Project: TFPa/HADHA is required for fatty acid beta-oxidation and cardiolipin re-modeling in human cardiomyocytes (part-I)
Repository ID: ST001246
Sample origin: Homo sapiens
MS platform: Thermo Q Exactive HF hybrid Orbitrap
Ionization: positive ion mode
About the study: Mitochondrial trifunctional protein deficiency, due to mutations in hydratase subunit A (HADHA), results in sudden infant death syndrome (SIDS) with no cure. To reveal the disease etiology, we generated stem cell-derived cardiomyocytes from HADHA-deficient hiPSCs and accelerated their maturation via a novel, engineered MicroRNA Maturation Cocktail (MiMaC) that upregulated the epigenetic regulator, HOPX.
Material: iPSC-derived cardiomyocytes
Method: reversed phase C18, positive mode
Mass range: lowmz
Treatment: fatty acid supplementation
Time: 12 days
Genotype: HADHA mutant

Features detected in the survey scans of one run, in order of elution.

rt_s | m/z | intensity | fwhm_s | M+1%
191 | 131.162 | 1.4e6 | 3 | -
191 | 139.123 | 3.0e5 | 31 | -
191 | 401.341 | 4.8e5 | 3 | 36
191 | 310.310 | 2.5e6 | 3 | 22
191 | 130.161 | 2.6e5 | 10 | -
191 | 317.115 | 2.4e5 | 4 | -
192 | 717.459 | 4.2e5 | 2 | 42
192 | 216.923 | 3.7e5 | 4 | -
192 | 435.322 | 3.0e5 | 4 | 35
192 | 493.408 | 3.0e5 | 6 | -
192 | 350.254 | 3.0e5 | 109 | -
192 | 338.232 | 2.2e5 | 5 | -
192 | 436.342 | 2.7e6 | 5 | 27
192 | 302.144 | 1.2e6 | 4 | -
192 | 449.399 | 3.9e5 | 3 | -
192 | 668.466 | 2.7e5 | 3 | -
192 | 226.951 | 2.5e5 | 4 | -
193 | 489.391 | 2.5e5 | 2 | 42
193 | 156.113 | 1.4e6 | 35 | -
193 | 718.254 | 5.4e5 | 2 | -
193 | 371.240 | 4.8e5 | 11 | -
193 | 362.342 | 4.6e5 | 2 | -
193 | 195.123 | 2.3e5 | 6 | -
194 | 236.167 | 1.1e6 | 13 | 14
194 | 236.073 | 7.1e5 | 82 | -
194 | 506.339 | 5.9e5 | 2 | 32
194 | 511.294 | 5.8e5 | 2 | -
194 | 576.417 | 3.4e5 | 2 | -
194 | 198.177 | 2.9e5 | 9 | -
194 | 377.268 | 2.5e5 | 2 | -
194 | 489.312 | 1.8e6 | 2 | 35
194 | 365.323 | 6.0e5 | 2 | -
194 | 801.575 | 4.3e5 | 2 | 43
194 | 791.548 | 4.0e5 | 2 | 56
194 | 214.073 | 3.3e5 | 25 | -
195 | 397.271 | 1.5e6 | 3 | 17
195 | 267.268 | 9.0e5 | 2 | -
195 | 140.068 | 8.9e5 | 2 | -
195 | 747.592 | 5.2e5 | 2 | 48
195 | 389.268 | 2.7e5 | 3 | -
